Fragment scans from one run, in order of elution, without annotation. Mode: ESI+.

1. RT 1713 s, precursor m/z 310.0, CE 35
BEGIN PEAKS
  x=163.8 y=350
  x=177.8 y=504
  x=251.9 y=787
  x=261.7 y=365
  x=263.7 y=2029
  x=266.0 y=1245
  x=281.7 y=1740
  x=282.9 y=1077
  x=289.2 y=926
  x=291.8 y=9999
  x=292.7 y=5637
END PEAKS

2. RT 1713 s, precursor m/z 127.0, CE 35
BEGIN PEAKS
  x=126.6 y=9999
  x=127.5 y=107
END PEAKS

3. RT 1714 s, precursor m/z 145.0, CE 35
BEGIN PEAKS
  x=144.5 y=9999
END PEAKS

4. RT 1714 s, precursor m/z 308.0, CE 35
BEGIN PEAKS
  x=127.8 y=460
  x=198.8 y=1037
  x=266.9 y=260
  x=271.1 y=337
  x=289.7 y=9999
END PEAKS

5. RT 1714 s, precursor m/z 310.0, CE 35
BEGIN PEAKS
  x=251.8 y=1814
  x=282.7 y=396
  x=288.1 y=2393
  x=291.2 y=6981
  x=291.8 y=9999
END PEAKS

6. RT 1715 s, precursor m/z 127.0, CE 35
BEGIN PEAKS
  x=126.5 y=9999
END PEAKS

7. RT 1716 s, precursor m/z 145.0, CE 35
BEGIN PEAKS
  x=144.6 y=9999
END PEAKS

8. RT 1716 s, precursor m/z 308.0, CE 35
BEGIN PEAKS
  x=130.9 y=4062
  x=203.8 y=1487
  x=244.9 y=1068
  x=248.7 y=1255
  x=259.9 y=865
  x=265.9 y=1257
  x=272.2 y=2259
  x=272.9 y=9999
  x=306.2 y=5618
END PEAKS

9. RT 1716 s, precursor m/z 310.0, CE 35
BEGIN PEAKS
  x=171.9 y=6669
  x=185.0 y=3021
  x=251.0 y=2680
  x=264.8 y=4248
  x=268.8 y=4301
  x=273.8 y=2174
  x=281.8 y=9413
  x=286.8 y=9999
END PEAKS

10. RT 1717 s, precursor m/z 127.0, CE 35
BEGIN PEAKS
  x=126.6 y=9999
END PEAKS

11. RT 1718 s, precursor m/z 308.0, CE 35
BEGIN PEAKS
  x=153.0 y=300
  x=244.8 y=1816
  x=262.9 y=402
  x=265.8 y=491
  x=266.8 y=1037
  x=271.9 y=1722
  x=272.8 y=2534
  x=279.8 y=2714
  x=283.3 y=1362
  x=287.1 y=2542
  x=289.7 y=9999
  x=290.8 y=4419
  x=305.4 y=885
END PEAKS

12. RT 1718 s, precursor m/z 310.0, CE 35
BEGIN PEAKS
  x=183.9 y=2585
  x=234.8 y=2792
  x=249.9 y=3298
  x=251.9 y=9999
  x=281.7 y=8715
END PEAKS

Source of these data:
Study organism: Solanum lycopersicum
MS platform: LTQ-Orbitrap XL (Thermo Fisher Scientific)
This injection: tissue: fruit; ecotype: Micro-Tom; dev stage: stage 4 fruit; organism: Solanum lycopersicum; cultivar: Micro-Tom
Project: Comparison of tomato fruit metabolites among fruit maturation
